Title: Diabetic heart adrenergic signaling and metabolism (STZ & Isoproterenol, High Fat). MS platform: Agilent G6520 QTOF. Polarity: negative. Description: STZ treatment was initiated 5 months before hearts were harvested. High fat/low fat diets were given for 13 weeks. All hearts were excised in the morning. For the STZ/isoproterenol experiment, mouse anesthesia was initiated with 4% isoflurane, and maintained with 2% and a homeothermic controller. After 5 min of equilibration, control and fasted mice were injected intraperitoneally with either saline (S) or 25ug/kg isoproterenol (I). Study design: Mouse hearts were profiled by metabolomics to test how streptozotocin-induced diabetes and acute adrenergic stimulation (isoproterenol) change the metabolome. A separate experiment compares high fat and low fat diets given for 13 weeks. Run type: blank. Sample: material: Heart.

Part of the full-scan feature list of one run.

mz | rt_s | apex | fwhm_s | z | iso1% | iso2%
493.192 | 111 | 6.9e3 | 23 | - | - | -
431.199 | 112 | 1.7e4 | 22 | 1 | 26 | -
467.175 | 112 | 8.2e3 | 24 | - | - | -
457.215 | 113 | 1.3e4 | 23 | 1 | 31 | -
491.214 | 113 | 7.7e3 | 20 | - | - | -
556.303 | 114 | 2.2e5 | 21 | 1 | 27 | -
494.304 | 114 | 2.5e4 | 22 | - | - | -
602.320 | 114 | 2.1e4 | 21 | 1 | 34 | 79
506.303 | 114 | 1.1e4 | 24 | 1 | 39 | -
540.311 | 114 | 9.0e3 | 22 | - | - | -
918.549 | 114 | 7.0e3 | 18 | 1 | 50 | 19
554.322 | 115 | 3.0e5 | 21 | 1 | 28 | -
480.289 | 115 | 6.7e4 | 24 | 1 | 27 | -
582.336 | 115 | 4.8e4 | 20 | 1 | 29 | 42
435.233 | 115 | 4.7e4 | 21 | 1 | 27 | -
904.535 | 115 | 1.9e4 | 18 | 1 | 51 | 16
459.231 | 115 | 1.2e4 | 22 | - | - | -
930.548 | 115 | 9.3e3 | 18 | 1 | 47 | -
481.203 | 115 | 6.6e3 | 24 | - | - | -
409.218 | 116 | 1.1e5 | 21 | 1 | 21 | -
578.321 | 116 | 7.7e4 | 21 | 1 | 35 | 108
433.218 | 116 | 3.5e4 | 21 | 1 | 24 | -
928.534 | 116 | 1.2e4 | 19 | 1 | 50 | -
1049.612 | 116 | 8.2e3 | 23 | 1 | 57 | -
518.299 | 116 | 7.3e3 | 22 | - | - | -
180.009 | 116 | 6.6e3 | 21 | 1 | 15 | -
504.288 | 117 | 1.9e4 | 25 | 1 | 36 | -
255.220 | 117 | 1.7e4 | 23 | 1 | 21 | -
552.304 | 117 | 9.6e3 | 21 | - | - | -
468.228 | 117 | 9.4e3 | 21 | - | - | -
464.261 | 117 | 7.6e3 | 21 | 1 | 30 | 25
495.305 | 117 | 7.3e3 | 22 | - | - | -
437.247 | 118 | 1.4e4 | 19 | 1 | 24 | -
152.987 | 120 | 9.3e3 | 21 | - | - | -
281.234 | 120 | 8.4e3 | 20 | 1 | 25 | -
279.219 | 121 | 7.3e3 | 22 | 1 | 24 | -
590.285 | 121 | 6.9e3 | 16 | 1 | 38 | -
995.975 | 124 | 1.8e4 | 20 | - | - | -
528.276 | 125 | 1.1e4 | 26 | - | - | -
473.200 | 125 | 7.3e3 | 21 | 1 | 35 | -
445.173 | 126 | 1.5e4 | 18 | 1 | 30 | -
112.044 | 127 | 2.4e4 | 16 | - | - | -
59.010 | 128 | 7.8e3 | 22 | - | - | -
336.311 | 130 | 2.4e4 | 7 | 1 | 27 | -
223.016 | 130 | 1.6e4 | 9 | 1 | 24 | 13
165.032 | 130 | 1.2e4 | 7 | - | - | -
313.070 | 130 | 1.2e4 | 4 | - | - | -
239.047 | 130 | 1.2e4 | 8 | 1 | 23 | 12
1025.596 | 131 | 9.2e3 | 23 | - | - | -
943.169 | 132 | 6.9e4 | 5 | 1 | 67 | 43
941.170 | 132 | 6.0e4 | 5 | 1 | 87 | -
588.240 | 132 | 1.0e4 | 13 | - | - | -
599.504 | 132 | 1.0e4 | 9 | 1 | 47 | 39
1165.219 | 135 | 4.3e4 | 11 | 1 | 77 | 59
1163.220 | 135 | 2.8e4 | 11 | 1 | 115 | -
199.027 | 135 | 1.5e4 | 13 | 1 | 8 | 39
279.025 | 135 | 9.9e3 | 13 | 1 | 14 | -
281.035 | 135 | 7.4e3 | 14 | 1 | 15 | 27
441.114 | 138 | 3.3e4 | 10 | 1 | 30 | 44
264.147 | 138 | 3.1e4 | 9 | 1 | 19 | 2
677.523 | 138 | 2.6e4 | 11 | 1 | 54 | 61
215.021 | 138 | 1.5e4 | 12 | 1 | 8 | -
955.938 | 139 | 3.7e5 | 14 | 1 | 20 | 33
397.160 | 139 | 2.0e4 | 11 | 1 | 25 | 35
134.886 | 139 | 1.7e4 | 13 | - | - | -
197.057 | 139 | 7.0e3 | 17 | 1 | 14 | -
982.956 | 140 | 1.7e4 | 18 | 1 | 22 | 5
116.921 | 140 | 8.9e3 | 12 | - | - | -
211.071 | 140 | 7.0e3 | 15 | 1 | 14 | -
367.227 | 141 | 6.7e3 | 5 | 1 | 33 | 43
530.281 | 142 | 4.6e5 | 9 | 1 | 26 | 35
1025.597 | 142 | 2.6e4 | 12 | 1 | 55 | 48
544.302 | 142 | 8.4e3 | 14 | 1 | 30 | 41
558.309 | 143 | 1.6e5 | 14 | 1 | 27 | 28
1053.624 | 143 | 2.2e4 | 13 | 1 | 54 | -
1052.617 | 143 | 1.1e4 | 10 | - | - | -
150.047 | 143 | 7.4e3 | 5 | - | - | -
626.321 | 144 | 1.3e4 | 6 | 1 | 36 | -
1099.648 | 144 | 8.1e3 | 6 | - | - | -
628.329 | 144 | 7.2e3 | 6 | 1 | 40 | -
457.216 | 144 | 6.9e3 | 13 | 1 | 29 | -
578.323 | 145 | 3.2e5 | 7 | 1 | 30 | -
580.334 | 145 | 3.2e5 | 7 | 1 | 30 | -
602.321 | 145 | 7.9e4 | 6 | 1 | 33 | 46
504.288 | 145 | 4.9e4 | 9 | 1 | 29 | -
506.304 | 145 | 4.1e4 | 9 | 1 | 35 | -
433.217 | 145 | 3.7e4 | 9 | 1 | 25 | -
1073.635 | 145 | 2.2e4 | 7 | 1 | 59 | -
538.328 | 145 | 1.2e4 | 7 | 1 | 30 | -
459.231 | 145 | 1.1e4 | 12 | - | - | -
606.335 | 145 | 1.0e4 | 6 | - | - | -
281.234 | 145 | 8.2e3 | 9 | 1 | 21 | -
279.219 | 145 | 8.1e3 | 9 | 1 | 24 | -
1097.634 | 145 | 8.0e3 | 6 | - | - | -
520.318 | 145 | 7.0e3 | 9 | 1 | 31 | -
460.238 | 145 | 6.7e3 | 10 | - | - | -
554.324 | 146 | 1.4e6 | 8 | 1 | 31 | -
556.307 | 146 | 3.8e5 | 10 | 1 | 26 | -
435.233 | 146 | 8.3e4 | 10 | 1 | 26 | -
255.220 | 146 | 3.6e4 | 10 | 1 | 18 | -
568.342 | 146 | 3.3e4 | 9 | 1 | 32 | -
552.307 | 146 | 3.0e4 | 8 | 1 | 31 | -
1075.647 | 146 | 2.5e4 | 7 | 1 | 52 | -
928.534 | 146 | 1.4e4 | 10 | 1 | 51 | -
152.986 | 146 | 1.4e4 | 11 | 1 | 6 | -
1101.666 | 146 | 1.3e4 | 7 | 1 | 60 | -
468.230 | 146 | 1.2e4 | 10 | 1 | 29 | 7
180.009 | 146 | 1.1e4 | 10 | - | - | -
461.247 | 146 | 1.1e4 | 8 | 1 | 48 | -
570.325 | 146 | 1.1e4 | 13 | - | - | -
1103.680 | 146 | 9.9e3 | 8 | 1 | 55 | -
423.235 | 146 | 8.1e3 | 8 | 1 | 27 | 10
956.564 | 146 | 8.0e3 | 7 | 1 | 54 | -
518.301 | 146 | 7.7e3 | 10 | - | - | -
224.058 | 146 | 7.0e3 | 10 | - | - | -
942.550 | 146 | 6.9e3 | 10 | 1 | 47 | -
944.565 | 146 | 6.7e3 | 10 | 1 | 53 | -
582.354 | 147 | 6.8e5 | 8 | 1 | 31 | -
480.290 | 147 | 2.4e5 | 9 | 1 | 25 | 5
409.218 | 147 | 1.7e5 | 11 | 1 | 20 | 3
508.320 | 147 | 9.3e4 | 9 | 1 | 27 | 5
1049.635 | 147 | 5.6e4 | 7 | 1 | 56 | 30
1077.667 | 147 | 5.0e4 | 8 | 1 | 55 | 26
494.305 | 147 | 4.0e4 | 10 | 1 | 29 | -
540.325 | 147 | 2.6e4 | 6 | - | - | -
463.263 | 147 | 2.2e4 | 10 | - | - | -
464.265 | 147 | 1.7e4 | 10 | 1 | 24 | -
930.548 | 147 | 1.6e4 | 10 | 1 | 49 | -
522.335 | 147 | 1.6e4 | 11 | 1 | 32 | 8
283.250 | 147 | 1.4e4 | 11 | 1 | 24 | -
566.349 | 147 | 1.3e4 | 8 | 1 | 35 | -
479.281 | 147 | 1.0e4 | 10 | - | - | -
958.578 | 147 | 7.7e3 | 10 | 1 | 50 | -
496.268 | 147 | 6.8e3 | 12 | 1 | 29 | -
584.339 | 148 | 1.5e5 | 10 | 1 | 27 | -
437.248 | 148 | 7.9e4 | 11 | 1 | 24 | 5
918.551 | 148 | 1.7e4 | 9 | 1 | 45 | 15
526.293 | 148 | 1.5e4 | 9 | 1 | 35 | -
1105.698 | 148 | 1.1e4 | 8 | 1 | 54 | 25
904.535 | 149 | 3.8e4 | 9 | 1 | 51 | 15
932.564 | 149 | 3.6e4 | 10 | 1 | 51 | 16
946.580 | 149 | 1.4e4 | 10 | 1 | 53 | 19
960.594 | 149 | 9.2e3 | 9 | 1 | 55 | 16
1055.627 | 149 | 8.6e3 | 14 | 1 | 45 | -
179.047 | 151 | 1.2e4 | 15 | - | - | -
590.290 | 151 | 8.6e3 | 9 | 1 | 38 | -
705.490 | 154 | 6.7e3 | 8 | 1 | 39 | -
498.910 | 156 | 7.1e4 | 6 | 1 | 9 | 5
707.466 | 156 | 1.2e4 | 9 | 1 | 43 | -
731.506 | 156 | 1.1e4 | 9 | 1 | 45 | -
134.886 | 156 | 8.3e3 | 16 | 1 | 13 | 39
733.490 | 156 | 6.7e3 | 11 | 1 | 40 | -
880.537 | 157 | 7.7e3 | 17 | 1 | 51 | -
398.919 | 159 | 2.1e4 | 5 | 1 | 8 | 5
687.434 | 160 | 1.8e4 | 13 | 1 | 51 | -
112.044 | 161 | 4.4e4 | 26 | - | - | -
832.526 | 161 | 1.8e4 | 16 | 1 | 52 | -
808.496 | 162 | 1.5e4 | 13 | 1 | 46 | 44
489.258 | 162 | 9.2e3 | 6 | 1 | 38 | -
279.025 | 163 | 2.2e4 | 30 | 1 | 12 | 40
243.050 | 163 | 1.1e4 | 33 | 1 | 13 | -
856.525 | 163 | 1.1e4 | 21 | 1 | 55 | -
834.510 | 166 | 7.5e3 | 20 | 1 | 48 | -
858.530 | 168 | 8.2e3 | 21 | - | - | -
421.209 | 169 | 1.2e6 | 7 | 1 | 24 | 8
479.166 | 169 | 1.0e4 | 7 | 1 | 28 | 42
865.411 | 169 | 8.1e3 | 6 | 1 | 46 | -
473.262 | 170 | 2.5e4 | 8 | 1 | 36 | -
250.132 | 170 | 7.9e3 | 6 | 1 | 13 | -
524.257 | 171 | 5.9e4 | 10 | 1 | 29 | -
526.271 | 171 | 1.7e4 | 9 | 1 | 28 | -
368.882 | 171 | 9.6e3 | 6 | 1 | 14 | 40
366.884 | 171 | 8.6e3 | 6 | - | - | -
368.960 | 172 | 6.3e4 | 6 | 1 | 8 | -
412.949 | 172 | 8.4e3 | 6 | - | - | -
500.258 | 173 | 1.1e5 | 11 | 1 | 28 | 16
462.280 | 173 | 1.7e4 | 10 | 1 | 29 | -
709.479 | 174 | 2.6e4 | 18 | 1 | 42 | 47
659.488 | 174 | 8.9e3 | 17 | 1 | 43 | -
733.522 | 175 | 3.8e4 | 17 | 1 | 44 | -
436.265 | 175 | 2.6e4 | 11 | 1 | 31 | -
293.165 | 175 | 2.5e4 | 6 | 1 | 14 | 7
588.417 | 175 | 1.7e4 | 16 | 1 | 34 | -
476.259 | 176 | 1.7e5 | 12 | 1 | 24 | -
478.274 | 176 | 1.1e5 | 11 | 1 | 24 | -
498.242 | 176 | 8.2e3 | 12 | - | - | -
474.244 | 176 | 6.7e3 | 9 | - | - | -
279.150 | 177 | 1.0e4 | 7 | 1 | 17 | -
279.219 | 177 | 8.2e3 | 12 | 1 | 22 | -
309.160 | 177 | 8.0e3 | 6 | - | - | -
534.217 | 177 | 6.8e3 | 14 | 1 | 38 | -
464.295 | 178 | 2.7e4 | 13 | - | - | -
480.290 | 179 | 1.3e5 | 13 | 1 | 24 | 5
452.260 | 179 | 8.4e4 | 13 | 1 | 23 | 4
349.190 | 179 | 6.8e3 | 7 | 1 | 24 | 15
265.135 | 180 | 4.9e4 | 7 | 1 | 14 | 6
614.432 | 181 | 2.1e4 | 28 | 1 | 40 | -
761.524 | 181 | 1.8e4 | 30 | 1 | 42 | -
240.967 | 182 | 4.5e4 | 6 | 1 | 8 | 6
759.538 | 182 | 4.1e4 | 30 | 1 | 47 | -
735.499 | 182 | 4.1e4 | 34 | 1 | 44 | -
161.013 | 182 | 1.2e4 | 6 | 1 | 8 | -
339.184 | 182 | 7.2e3 | 7 | 1 | 22 | -
685.503 | 183 | 1.0e4 | 32 | 1 | 45 | -
244.896 | 184 | 4.6e4 | 6 | 1 | 9 | 98
325.170 | 184 | 3.9e4 | 7 | 1 | 20 | 7
248.890 | 184 | 1.4e4 | 6 | 1 | 11 | 12
311.155 | 187 | 5.6e4 | 7 | 1 | 19 | 7
509.311 | 187 | 1.0e4 | 11 | 1 | 40 | 14
465.286 | 188 | 1.7e5 | 8 | 1 | 31 | 10
541.282 | 188 | 7.1e4 | 10 | 1 | 32 | 15
259.016 | 188 | 1.1e4 | 7 | - | - | -
207.128 | 188 | 8.7e3 | 9 | 1 | 16 | -
229.042 | 191 | 1.2e5 | 7 | 1 | 13 | 6
297.139 | 191 | 2.2e4 | 8 | 1 | 23 | 7
437.037 | 191 | 1.3e4 | 7 | 1 | 23 | 9
149.088 | 191 | 1.2e4 | 7 | 1 | 10 | -
479.299 | 193 | 1.0e4 | 8 | - | - | -
223.073 | 193 | 6.8e3 | 16 | 1 | 17 | -
386.221 | 194 | 9.6e3 | 8 | 1 | 25 | -
163.052 | 196 | 3.1e4 | 59 | - | - | -
427.199 | 196 | 1.8e4 | 9 | 1 | 26 | 8
202.991 | 197 | 2.8e4 | 7 | 1 | 9 | 7
395.173 | 197 | 2.5e4 | 8 | 1 | 26 | -
397.185 | 197 | 7.9e3 | 9 | 1 | 25 | -
227.028 | 198 | 1.3e4 | 7 | 1 | 12 | -
209.074 | 198 | 1.3e4 | 7 | 1 | 11 | -
366.094 | 199 | 1.9e4 | 24 | - | - | -
220.930 | 200 | 1.0e4 | 7 | - | - | -
421.043 | 200 | 7.7e3 | 9 | 1 | 29 | -
222.926 | 200 | 7.4e3 | 6 | - | - | -
213.012 | 201 | 5.8e4 | 8 | 1 | 10 | -
243.028 | 201 | 1.5e4 | 4 | - | - | -
133.058 | 201 | 1.1e4 | 8 | 1 | 13 | -
723.494 | 202 | 1.2e4 | 24 | 1 | 50 | 46
493.317 | 202 | 1.1e4 | 14 | 1 | 43 | -
747.538 | 203 | 1.3e4 | 21 | 1 | 46 | -
355.267 | 203 | 1.1e4 | 10 | 1 | 25 | 58
201.011 | 204 | 3.5e4 | 9 | 1 | 11 | -
230.986 | 204 | 3.0e4 | 7 | 1 | 11 | 36
151.033 | 204 | 1.2e4 | 8 | 1 | 14 | -
217.016 | 205 | 3.6e4 | 10 | 1 | 10 | -
425.099 | 205 | 7.1e3 | 10 | 1 | 24 | -
367.143 | 206 | 9.4e5 | 9 | 1 | 23 | -
327.219 | 206 | 3.2e5 | 8 | 1 | 23 | -
329.234 | 207 | 1.3e5 | 9 | 1 | 23 | -
369.158 | 208 | 5.4e5 | 9 | 1 | 21 | 6
198.997 | 208 | 8.5e4 | 7 | 1 | 9 | -
331.249 | 208 | 7.2e4 | 10 | 1 | 25 | -
119.040 | 208 | 3.2e4 | 6 | 1 | 9 | -
427.112 | 208 | 8.4e3 | 10 | 1 | 23 | 38
299.245 | 210 | 2.0e4 | 9 | 1 | 19 | -
218.986 | 210 | 1.5e4 | 6 | 1 | 11 | -
333.263 | 210 | 8.3e3 | 10 | 1 | 23 | -
297.235 | 210 | 7.7e3 | 7 | - | - | -
483.278 | 211 | 1.1e4 | 9 | 1 | 29 | -
437.347 | 211 | 7.5e3 | 12 | 1 | 27 | -
303.220 | 212 | 9.7e5 | 9 | 1 | 22 | -
305.234 | 212 | 2.1e5 | 9 | 1 | 20 | -
421.350 | 212 | 7.1e3 | 12 | 1 | 32 | -
301.204 | 214 | 1.1e5 | 10 | 1 | 22 | -
307.250 | 214 | 9.7e4 | 10 | 1 | 22 | -
409.351 | 215 | 9.0e3 | 13 | 1 | 29 | -
295.250 | 216 | 2.2e4 | 10 | 1 | 25 | -
271.216 | 217 | 3.6e4 | 12 | 1 | 18 | 3
363.233 | 217 | 6.6e3 | 11 | - | - | -
281.236 | 218 | 7.8e6 | 11 | 1 | 21 | -
186.997 | 218 | 1.6e6 | 9 | 1 | 9 | 5
107.044 | 218 | 2.1e5 | 9 | 1 | 8 | 1
309.266 | 218 | 7.0e4 | 12 | 1 | 21 | -
1107.973 | 218 | 1.4e4 | 12 | 1 | 32 | 11
377.221 | 218 | 1.1e4 | 11 | 1 | 27 | -
396.987 | 218 | 9.3e3 | 7 | 1 | 21 | 18
461.294 | 219 | 2.4e4 | 11 | 1 | 29 | -
583.449 | 219 | 8.7e3 | 8 | 1 | 37 | -
585.463 | 219 | 7.0e3 | 8 | 1 | 40 | -
279.220 | 220 | 5.8e6 | 11 | 1 | 20 | -
459.277 | 220 | 1.9e4 | 10 | 1 | 28 | -
441.376 | 220 | 6.9e3 | 16 | 1 | 32 | -
411.366 | 221 | 1.1e4 | 15 | 1 | 33 | -
983.782 | 221 | 7.6e3 | 10 | 1 | 59 | -
981.766 | 221 | 6.9e3 | 11 | 1 | 63 | -
277.205 | 222 | 5.8e5 | 10 | 1 | 19 | -
179.047 | 222 | 2.8e4 | 66 | - | - | -
283.251 | 223 | 1.9e6 | 11 | 1 | 20 | 2
269.236 | 223 | 1.3e5 | 10 | 1 | 18 | -
245.037 | 223 | 1.2e5 | 7 | 1 | 12 | 6
397.189 | 223 | 7.8e4 | 8 | 1 | 23 | -
267.221 | 223 | 6.5e4 | 11 | 1 | 20 | -
202.991 | 223 | 5.4e4 | 8 | 1 | 10 | -
275.189 | 223 | 1.3e4 | 10 | 1 | 27 | -
123.038 | 223 | 1.1e4 | 7 | - | - | -
399.202 | 224 | 2.0e4 | 10 | 1 | 24 | 8
255.221 | 226 | 6.5e6 | 10 | 1 | 18 | 2
172.982 | 226 | 4.1e5 | 7 | 1 | 7 | 5
351.206 | 226 | 1.3e4 | 9 | 1 | 26 | -
350.013 | 226 | 9.9e3 | 8 | 1 | 20 | -
435.280 | 226 | 9.6e3 | 9 | 1 | 31 | -
957.770 | 226 | 6.9e3 | 9 | 1 | 57 | 19
253.206 | 227 | 1.1e6 | 9 | 1 | 18 | -
1176.198 | 227 | 1.2e4 | 10 | 1 | 38 | 11
251.190 | 228 | 3.9e4 | 8 | 1 | 19 | -
297.235 | 228 | 2.5e4 | 7 | 1 | 24 | -
249.173 | 228 | 1.5e4 | 9 | 1 | 23 | -
271.105 | 228 | 7.5e3 | 8 | 1 | 15 | -
241.206 | 228 | 1.3e5 | 8 | 1 | 17 | -
295.217 | 228 | 1.9e4 | 8 | 1 | 26 | -
343.214 | 228 | 1.9e4 | 10 | 1 | 26 | -
239.189 | 229 | 1.1e4 | 9 | 1 | 19 | -
337.296 | 229 | 6.7e3 | 14 | - | - | -
130.080 | 230 | 2.9e5 | 53 | 1 | 7 | -
367.091 | 231 | 4.8e4 | 47 | 1 | 15 | -
369.158 | 231 | 4.6e4 | 10 | 1 | 23 | -
366.093 | 231 | 1.2e4 | 45 | - | - | -
227.191 | 232 | 9.4e5 | 9 | 1 | 16 | 2
311.281 | 232 | 2.1e4 | 16 | 1 | 23 | -
188.976 | 233 | 2.5e5 | 7 | 1 | 8 | 6
109.023 | 233 | 6.6e4 | 7 | 1 | 7 | -
371.173 | 233 | 2.3e4 | 10 | 1 | 22 | 10
310.137 | 233 | 1.4e4 | 58 | 1 | 20 | 6
293.199 | 233 | 9.0e3 | 16 | 1 | 22 | -
225.175 | 235 | 1.3e5 | 10 | 1 | 16 | -
814.500 | 235 | 1.3e4 | 33 | - | - | -
321.228 | 235 | 9.0e3 | 14 | 1 | 20 | -
204.970 | 236 | 4.2e4 | 7 | 1 | 8 | -
277.132 | 236 | 3.5e4 | 9 | 1 | 18 | -
125.017 | 236 | 1.0e4 | 8 | - | - | -
319.214 | 237 | 5.8e4 | 13 | 1 | 22 | -
223.159 | 237 | 3.2e4 | 10 | 1 | 16 | -
213.175 | 237 | 1.3e4 | 11 | 1 | 15 | -
509.269 | 237 | 6.8e3 | 11 | 1 | 29 | -
383.137 | 238 | 5.0e4 | 9 | 1 | 22 | -
764.519 | 238 | 7.9e3 | 19 | - | - | -
243.050 | 239 | 9.3e3 | 48 | - | - | -
385.150 | 240 | 1.1e4 | 11 | 1 | 20 | 9
838.530 | 240 | 8.5e3 | 29 | - | - | -
616.448 | 241 | 1.5e4 | 22 | 1 | 39 | -
687.519 | 241 | 1.1e4 | 23 | 1 | 45 | -
317.198 | 241 | 9.0e3 | 14 | 1 | 21 | -
299.189 | 241 | 7.2e3 | 9 | 1 | 23 | -
215.022 | 242 | 7.9e4 | 97 | - | - | -
737.510 | 242 | 3.7e4 | 24 | 1 | 49 | 45
763.538 | 242 | 1.4e4 | 23 | - | - | -
352.071 | 242 | 7.9e3 | 9 | 1 | 22 | -
761.554 | 243 | 3.1e4 | 22 | 1 | 46 | -
299.243 | 243 | 1.4e4 | 15 | - | - | -
237.138 | 243 | 1.3e4 | 9 | 1 | 16 | -
89.019 | 243 | 8.8e3 | 63 | - | - | -
818.604 | 243 | 7.2e3 | 23 | 1 | 51 | -
555.441 | 245 | 7.7e3 | 20 | 1 | 42 | 13
199.160 | 246 | 3.9e5 | 10 | 1 | 13 | 1
211.159 | 246 | 9.3e3 | 12 | - | - | -
295.214 | 247 | 4.4e4 | 13 | 1 | 22 | -
297.229 | 247 | 2.0e4 | 18 | 1 | 21 | -
231.010 | 248 | 7.3e4 | 10 | 1 | 13 | 32
153.011 | 248 | 4.2e4 | 8 | 1 | 9 | -
413.183 | 249 | 4.1e4 | 10 | 1 | 27 | 16
317.044 | 249 | 2.8e4 | 10 | 1 | 18 | 36
197.144 | 250 | 3.5e4 | 12 | 1 | 14 | -
195.128 | 250 | 1.3e4 | 12 | 1 | 14 | -
790.492 | 250 | 8.6e3 | 35 | 1 | 49 | 43
239.153 | 250 | 7.1e3 | 10 | 1 | 16 | -
816.501 | 251 | 2.3e4 | 20 | 1 | 50 | 38
187.994 | 251 | 1.3e4 | 10 | - | - | -
161.977 | 252 | 2.9e4 | 8 | 1 | 6 | 6
431.298 | 252 | 8.9e3 | 10 | 1 | 36 | 10
309.157 | 254 | 9.3e3 | 11 | - | - | -
293.166 | 255 | 1.8e4 | 12 | - | - | -
113.017 | 256 | 1.2e4 | 89 | - | - | -
296.121 | 258 | 2.1e4 | 45 | - | - | -
117.067 | 259 | 2.7e4 | 63 | - | - | -
173.977 | 259 | 1.9e4 | 11 | 1 | 7 | 7
978.944 | 261 | 3.6e4 | 10 | - | - | -
116.065 | 262 | 4.7e5 | 61 | - | - | -
344.120 | 265 | 1.4e4 | 17 | 1 | 21 | 5
187.123 | 266 | 2.3e4 | 11 | 1 | 12 | -
249.137 | 267 | 7.1e3 | 10 | 1 | 19 | -
159.108 | 268 | 3.6e4 | 11 | 1 | 14 | -
183.128 | 268 | 2.6e4 | 11 | 1 | 15 | -
205.112 | 268 | 2.4e4 | 11 | 1 | 17 | -
161.124 | 268 | 1.9e4 | 11 | 1 | 14 | -
171.129 | 269 | 1.4e5 | 10 | 1 | 11 | -
185.108 | 269 | 3.6e4 | 10 | 1 | 13 | -
193.113 | 269 | 2.5e4 | 11 | 1 | 16 | -
271.214 | 269 | 1.4e4 | 18 | - | - | -
591.367 | 269 | 8.8e3 | 15 | - | - | -
605.382 | 269 | 7.6e3 | 18 | 1 | 45 | 23
1126.086 | 269 | 7.5e3 | 11 | 1 | 40 | 13
359.207 | 269 | 6.7e3 | 14 | 1 | 25 | -
286.131 | 270 | 3.7e4 | 9 | 1 | 19 | 3
415.305 | 270 | 1.8e4 | 11 | 1 | 29 | 7
147.036 | 271 | 1.6e4 | 27 | - | - | -
383.130 | 272 | 2.0e4 | 18 | 1 | 22 | -
211.991 | 273 | 1.8e5 | 9 | 1 | 10 | 5
169.114 | 273 | 4.9e4 | 14 | 1 | 12 | -
351.203 | 273 | 1.6e4 | 17 | 1 | 25 | -
164.062 | 274 | 1.8e5 | 28 | 1 | 11 | 1
201.138 | 274 | 6.6e3 | 11 | - | - | -
315.239 | 276 | 2.7e4 | 11 | 1 | 20 | -
405.139 | 278 | 1.7e4 | 33 | - | - | -
